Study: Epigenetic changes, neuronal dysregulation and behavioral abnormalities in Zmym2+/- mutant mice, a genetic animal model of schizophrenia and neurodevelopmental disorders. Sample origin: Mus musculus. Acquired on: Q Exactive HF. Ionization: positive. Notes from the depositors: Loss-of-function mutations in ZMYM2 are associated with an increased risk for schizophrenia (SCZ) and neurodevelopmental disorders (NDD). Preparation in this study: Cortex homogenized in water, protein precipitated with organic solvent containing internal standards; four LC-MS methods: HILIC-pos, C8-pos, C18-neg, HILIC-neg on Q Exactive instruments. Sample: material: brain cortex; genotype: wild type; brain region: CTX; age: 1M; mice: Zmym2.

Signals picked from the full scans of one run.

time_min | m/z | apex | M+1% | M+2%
4.43 | 351.103 | 6.7e5 | - | -
4.43 | 147.077 | 5.3e5 | - | -
4.43 | 400.020 | 4.8e5 | - | -
4.43 | 98.024 | 4.2e5 | - | -
4.43 | 154.061 | 4.2e5 | - | -
4.43 | 212.149 | 1.9e6 | - | -
4.44 | 196.126 | 2.5e6 | 13 | -
4.44 | 100.076 | 2.5e6 | - | -
4.44 | 405.023 | 4.0e5 | 13 | -
4.44 | 137.046 | 3.3e5 | - | -
4.44 | 286.103 | 3.3e5 | - | -
4.45 | 178.060 | 2.4e6 | - | -
4.45 | 74.024 | 8.3e5 | - | -
4.45 | 136.049 | 5.9e5 | - | -
4.45 | 177.061 | 4.3e5 | - | -
4.45 | 178.062 | 4.1e5 | - | -
4.45 | 86.060 | 4.6e5 | - | -
4.46 | 166.098 | 9.9e5 | - | -
4.47 | 172.061 | 2.8e6 | - | -
4.47 | 74.024 | 7.8e5 | - | -
4.47 | 176.062 | 7.0e5 | - | -
4.47 | 176.051 | 1.6e6 | - | -
4.47 | 153.066 | 1.3e6 | - | -
4.47 | 339.289 | 9.1e5 | - | -
4.48 | 86.060 | 4.0e5 | - | -
4.49 | 74.024 | 9.0e5 | - | -
4.50 | 254.033 | 1.5e6 | 8 | 4
4.50 | 312.004 | 7.5e5 | 15 | -
4.50 | 198.040 | 6.9e5 | - | -
4.50 | 132.077 | 5.2e5 | - | -
4.50 | 220.082 | 3.8e5 | - | -
4.50 | 236.022 | 3.1e5 | - | -
4.50 | 291.988 | 2.8e5 | - | -
4.50 | 100.076 | 2.8e6 | - | -
4.50 | 199.041 | 2.5e6 | 16 | -
4.50 | 148.061 | 2.5e6 | 6 | -
4.50 | 214.011 | 2.2e6 | 8 | 10
4.50 | 70.029 | 1.1e6 | - | -
4.50 | 276.015 | 9.5e5 | 10 | -
4.50 | 104.071 | 8.3e5 | - | -
4.50 | 177.053 | 8.2e5 | 10 | -
4.50 | 141.001 | 4.9e5 | - | -
4.50 | 338.342 | 3.8e5 | 29 | -
4.50 | 331.259 | 3.6e5 | - | -
4.50 | 285.083 | 3.4e5 | - | -
4.50 | 86.060 | 4.6e5 | - | -
4.50 | 102.055 | 2.9e5 | - | -
4.51 | 153.041 | 4.0e5 | - | -
4.52 | 125.071 | 1.5e6 | - | -
4.52 | 153.066 | 1.4e6 | - | -
4.52 | 114.066 | 9.7e5 | - | -
4.52 | 140.107 | 4.8e5 | - | -
4.52 | 84.044 | 8.7e5 | - | -
4.52 | 118.065 | 5.7e5 | - | -
4.54 | 135.048 | 1.5e6 | - | -
4.54 | 166.098 | 1.0e6 | - | -
4.54 | 198.185 | 2.0e6 | - | -
4.54 | 148.061 | 2.2e6 | - | -
4.54 | 191.075 | 1.2e6 | - | -
4.54 | 118.087 | 3.5e5 | - | -
4.54 | 270.191 | 3.4e5 | 17 | -
4.55 | 253.165 | 7.6e5 | 13 | -
4.56 | 166.098 | 1.1e6 | - | -
4.56 | 177.053 | 4.1e5 | - | -
4.56 | 116.035 | 1.3e6 | - | -
4.57 | 100.076 | 2.7e6 | - | -
4.57 | 172.061 | 2.5e6 | - | -
4.57 | 166.098 | 1.1e6 | - | -
4.57 | 228.027 | 5.8e5 | 10 | -
4.61 | 104.071 | 5.6e5 | - | -
4.61 | 141.001 | 4.2e5 | - | -
4.61 | 88.039 | 1.8e6 | - | -
4.62 | 180.033 | 7.8e5 | - | -
4.62 | 177.059 | 1.5e6 | - | -
4.62 | 158.027 | 1.0e6 | - | -
4.63 | 196.170 | 1.1e6 | - | -
4.63 | 118.065 | 6.6e5 | - | -
4.63 | 216.086 | 8.5e5 | - | -
4.64 | 125.071 | 1.7e6 | - | -
4.64 | 172.061 | 7.3e5 | - | -
4.64 | 140.107 | 4.2e5 | - | -
4.64 | 116.035 | 4.0e5 | - | -
4.64 | 191.066 | 2.9e5 | - | -
4.65 | 104.071 | 4.2e5 | - | -
4.66 | 158.027 | 1.1e6 | - | -
4.66 | 123.056 | 2.4e6 | - | -
4.66 | 190.071 | 2.2e6 | - | -
4.66 | 166.098 | 1.1e6 | - | -
4.66 | 114.067 | 9.5e5 | - | -
4.66 | 141.001 | 4.8e5 | - | -
4.66 | 100.076 | 2.6e6 | - | -
4.66 | 198.185 | 2.1e6 | - | -
4.66 | 125.071 | 2.0e6 | - | -
4.66 | 140.107 | 4.2e5 | - | -
4.67 | 123.056 | 2.7e6 | - | -
4.67 | 196.170 | 1.1e6 | - | -
4.68 | 123.092 | 4.8e5 | - | -
4.68 | 123.092 | 5.4e5 | - | -
4.68 | 369.351 | 3.2e5 | 34 | -
4.68 | 114.092 | 3.0e5 | - | -
4.69 | 627.535 | 1.5e6 | 47 | 11
4.69 | 625.519 | 3.9e5 | 50 | -
4.69 | 126.092 | 3.0e5 | - | -
4.69 | 196.170 | 1.2e6 | - | -
4.69 | 195.088 | 3.0e5 | - | -
4.69 | 158.027 | 1.0e6 | - | -
4.70 | 788.543 | 1.3e6 | 45 | 13
4.71 | 599.504 | 1.7e6 | 41 | 9
4.73 | 216.086 | 8.5e5 | - | -
4.73 | 125.071 | 2.1e6 | - | -
4.73 | 198.185 | 2.1e6 | - | -
4.73 | 123.056 | 2.8e6 | - | -
4.73 | 100.076 | 2.5e6 | - | -
4.73 | 166.098 | 8.8e5 | - | -
4.73 | 114.067 | 8.6e5 | - | -
4.73 | 130.050 | 7.2e5 | - | -
4.73 | 344.262 | 3.9e5 | 22 | -
4.74 | 215.093 | 2.2e6 | - | -
4.74 | 139.050 | 1.4e6 | 8 | -
4.74 | 158.027 | 1.0e6 | - | -
4.74 | 288.290 | 8.6e5 | - | -
4.74 | 123.092 | 5.1e5 | - | -
4.74 | 123.056 | 2.7e6 | - | -
4.74 | 198.186 | 2.0e6 | - | -
4.74 | 196.170 | 1.1e6 | - | -
4.75 | 603.535 | 3.7e5 | - | -
4.76 | 216.086 | 8.1e5 | - | -
4.76 | 190.071 | 3.8e5 | - | -
4.77 | 196.170 | 1.2e6 | - | -
4.77 | 749.532 | 7.2e5 | - | -
4.78 | 766.559 | 2.5e6 | 44 | 11
4.78 | 130.050 | 4.9e5 | - | -
4.78 | 750.535 | 3.6e5 | 24 | 7
4.79 | 771.515 | 5.3e5 | 43 | 12
4.80 | 125.071 | 2.0e6 | - | -
4.80 | 123.092 | 5.5e5 | - | -
4.80 | 140.107 | 4.6e5 | - | -
4.81 | 377.145 | 7.5e5 | - | -
4.81 | 551.504 | 3.3e5 | - | -
4.81 | 176.056 | 2.9e6 | - | -
4.81 | 196.170 | 1.2e6 | - | -
4.82 | 123.056 | 2.6e6 | - | -
4.82 | 198.186 | 2.1e6 | - | -
4.82 | 86.060 | 3.2e5 | - | -
4.82 | 130.050 | 4.9e5 | - | -
4.83 | 125.071 | 2.2e6 | - | -
4.83 | 123.092 | 5.7e5 | - | -
4.83 | 100.076 | 2.5e6 | - | -
4.83 | 134.045 | 1.0e6 | - | -
4.83 | 158.027 | 1.0e6 | - | -
4.83 | 158.045 | 9.5e5 | - | -
4.83 | 186.222 | 3.3e5 | - | -
4.83 | 132.077 | 2.9e5 | - | -
4.84 | 198.038 | 1.6e6 | 6 | -
4.84 | 212.053 | 3.1e5 | 9 | -
4.84 | 239.149 | 2.0e6 | - | -
4.84 | 114.067 | 8.5e5 | - | -
4.84 | 123.092 | 5.4e5 | - | -
4.84 | 104.071 | 4.1e5 | 5 | -
4.85 | 124.087 | 2.9e6 | - | -
4.85 | 742.538 | 3.4e5 | - | -
4.86 | 198.185 | 2.0e6 | - | -
4.86 | 196.170 | 1.1e6 | - | -
4.86 | 148.061 | 7.5e5 | - | -
4.86 | 147.077 | 3.4e5 | 9 | -
4.86 | 132.077 | 3.3e5 | - | -
4.86 | 123.056 | 2.3e6 | - | -
4.86 | 125.071 | 2.1e6 | 7 | -
4.86 | 158.045 | 7.8e5 | - | -
4.86 | 130.050 | 5.7e5 | - | -
4.87 | 239.149 | 2.9e6 | - | -
4.87 | 288.290 | 1.8e6 | - | -
4.87 | 114.067 | 8.9e5 | - | -
4.87 | 256.175 | 1.2e6 | 11 | 2
4.88 | 240.152 | 3.4e5 | - | -
4.88 | 137.046 | 2.3e6 | - | -
4.91 | 625.519 | 1.7e6 | 46 | -
4.92 | 628.538 | 2.4e6 | 23 | -
4.92 | 100.076 | 1.7e6 | - | -
4.92 | 176.056 | 6.8e5 | - | -
4.93 | 623.503 | 3.5e5 | 49 | -
4.93 | 124.087 | 2.4e6 | - | -
4.95 | 599.504 | 2.4e6 | 39 | -
4.95 | 100.076 | 2.2e6 | - | -
4.95 | 137.016 | 6.8e5 | - | -
4.95 | 182.104 | 1.0e6 | - | -
4.95 | 119.036 | 4.0e5 | - | -
4.96 | 274.081 | 6.1e5 | 18 | -
4.96 | 159.028 | 1.5e6 | - | -
4.97 | 132.077 | 3.7e5 | - | -
4.98 | 175.002 | 1.1e6 | - | -
4.98 | 118.065 | 6.2e5 | - | -
4.99 | 100.076 | 2.5e6 | - | -
4.99 | 269.079 | 7.4e5 | - | -
4.99 | 427.108 | 6.9e5 | - | -
4.99 | 141.001 | 5.2e5 | - | -
4.99 | 137.502 | 3.0e5 | - | -
4.99 | 159.028 | 2.4e6 | 7 | -
4.99 | 158.027 | 1.1e6 | - | -
4.99 | 110.035 | 5.4e5 | - | -
